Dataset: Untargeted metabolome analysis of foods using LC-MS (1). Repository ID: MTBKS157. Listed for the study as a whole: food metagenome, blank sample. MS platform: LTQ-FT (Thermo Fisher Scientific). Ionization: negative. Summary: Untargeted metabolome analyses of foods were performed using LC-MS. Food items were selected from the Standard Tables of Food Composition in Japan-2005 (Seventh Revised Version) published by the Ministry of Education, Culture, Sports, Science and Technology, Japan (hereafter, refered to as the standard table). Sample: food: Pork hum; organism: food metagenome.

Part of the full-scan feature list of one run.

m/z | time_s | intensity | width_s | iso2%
1000.475 | 2147 | 3.0e4 | 12 | -
795.400 | 2147 | 2.2e4 | 16 | -
1108.035 | 2147 | 1.9e4 | 9 | -
898.445 | 2147 | 1.6e4 | 12 | -
784.305 | 2152 | 2.8e4 | 14 | -
602.283 | 2152 | 2.7e4 | 18 | -
882.363 | 2152 | 1.8e4 | 23 | -
627.766 | 2152 | 1.8e4 | 23 | -
261.124 | 2152 | 1.4e4 | 14 | -
709.852 | 2154 | 2.5e4 | 11 | -
1420.715 | 2154 | 2.0e4 | 13 | 37
1291.671 | 2156 | 2.0e4 | 15 | 26
976.055 | 2160 | 1.3e4 | 11 | -
1047.012 | 2160 | 1.2e4 | 11 | -
681.357 | 2163 | 5.6e4 | 13 | 5
999.034 | 2163 | 1.8e4 | 13 | -
261.125 | 2163 | 1.5e4 | 38 | -
381.214 | 2163 | 1.4e4 | 13 | -
327.135 | 2165 | 3.5e4 | 15 | -
1191.126 | 2165 | 1.7e4 | 9 | -
1129.559 | 2165 | 1.3e4 | 29 | -
864.363 | 2167 | 1.3e4 | 24 | -
985.535 | 2171 | 2.0e4 | 13 | -
922.893 | 2171 | 1.5e4 | 11 | -
745.313 | 2173 | 2.5e4 | 17 | -
1120.091 | 2173 | 1.7e4 | 13 | -
1116.598 | 2176 | 1.9e4 | 13 | -
1222.057 | 2178 | 1.6e4 | 13 | -
792.345 | 2180 | 3.6e4 | 15 | -
1195.542 | 2182 | 1.6e4 | 11 | -
851.419 | 2182 | 1.5e4 | 11 | -
1008.995 | 2182 | 1.3e4 | 11 | -
355.067 | 2182 | 1.3e4 | 11 | -
263.140 | 2187 | 2.8e4 | 14 | -
796.384 | 2187 | 1.9e4 | 16 | -
872.898 | 2191 | 3.1e4 | 14 | -
869.448 | 2191 | 2.0e4 | 14 | -
1069.974 | 2191 | 1.6e4 | 16 | -
1191.529 | 2191 | 1.2e4 | 14 | -
1007.399 | 2194 | 6.2e4 | 14 | 11
1104.497 | 2194 | 1.5e4 | 14 | -
1403.269 | 2196 | 3.8e4 | 19 | -
1050.449 | 2196 | 3.4e4 | 14 | 15
1075.555 | 2196 | 1.8e4 | 14 | -
848.827 | 2199 | 6.5e4 | 14 | -
332.125 | 2199 | 3.1e4 | 19 | -
1380.265 | 2199 | 2.5e4 | 14 | -
942.509 | 2201 | 3.0e4 | 12 | -
967.510 | 2201 | 2.2e4 | 17 | -
855.905 | 2201 | 2.1e4 | 14 | -
1107.564 | 2201 | 1.9e4 | 14 | -
554.283 | 2203 | 3.0e4 | 80 | -
1152.013 | 2203 | 1.4e4 | 9 | -
1405.274 | 2203 | 1.2e4 | 19 | -
1068.596 | 2203 | 1.2e4 | 9 | -
569.115 | 2206 | 1.9e4 | 19 | -
1280.688 | 2206 | 1.3e4 | 9 | -
1098.544 | 2208 | 3.3e4 | 16 | -
1182.603 | 2208 | 2.6e4 | 12 | -
888.942 | 2208 | 1.4e4 | 9 | -
1420.241 | 2208 | 1.4e4 | 12 | -
1025.469 | 2208 | 1.3e4 | 23 | -
673.404 | 2210 | 3.7e4 | 14 | -
243.171 | 2210 | 1.6e4 | 17 | -
963.461 | 2215 | 2.3e4 | 10 | -
1180.081 | 2215 | 2.2e4 | 10 | -
903.396 | 2217 | 2.2e4 | 17 | -
1018.004 | 2222 | 1.5e4 | 12 | -
1392.692 | 2222 | 1.3e4 | 12 | -
796.384 | 2222 | 1.3e4 | 15 | -
691.297 | 2225 | 2.9e4 | 14 | -
370.162 | 2227 | 1.7e4 | 17 | -
1272.636 | 2229 | 2.1e4 | 17 | 29
1017.465 | 2229 | 1.4e4 | 15 | -
1010.516 | 2229 | 1.4e4 | 17 | 22
776.144 | 2232 | 3.1e4 | 15 | -
343.125 | 2232 | 2.0e4 | 10 | -
1205.138 | 2232 | 1.9e4 | 15 | -
905.985 | 2232 | 1.3e4 | 15 | -
898.920 | 2232 | 1.3e4 | 10 | -
956.934 | 2234 | 4.7e4 | 17 | -
793.337 | 2234 | 1.9e4 | 27 | -
775.398 | 2237 | 2.1e4 | 22 | -
1342.169 | 2239 | 1.9e4 | 14 | -
956.008 | 2242 | 5.7e4 | 14 | -
1031.935 | 2244 | 2.9e4 | 16 | -
856.461 | 2244 | 2.4e4 | 14 | -
939.479 | 2246 | 5.6e4 | 21 | 13
751.899 | 2246 | 3.8e4 | 12 | -
913.350 | 2246 | 2.9e4 | 12 | -
1032.530 | 2246 | 1.7e4 | 12 | -
1136.553 | 2246 | 1.6e4 | 14 | -
793.897 | 2249 | 5.7e4 | 12 | -
1122.083 | 2249 | 3.6e4 | 11 | -
1006.025 | 2249 | 1.3e4 | 11 | -
1042.539 | 2251 | 2.0e4 | 11 | -
733.279 | 2251 | 1.7e4 | 15 | -
776.145 | 2253 | 5.9e4 | 13 | 10
1230.615 | 2253 | 2.5e4 | 10 | -
1140.079 | 2253 | 1.8e4 | 10 | -
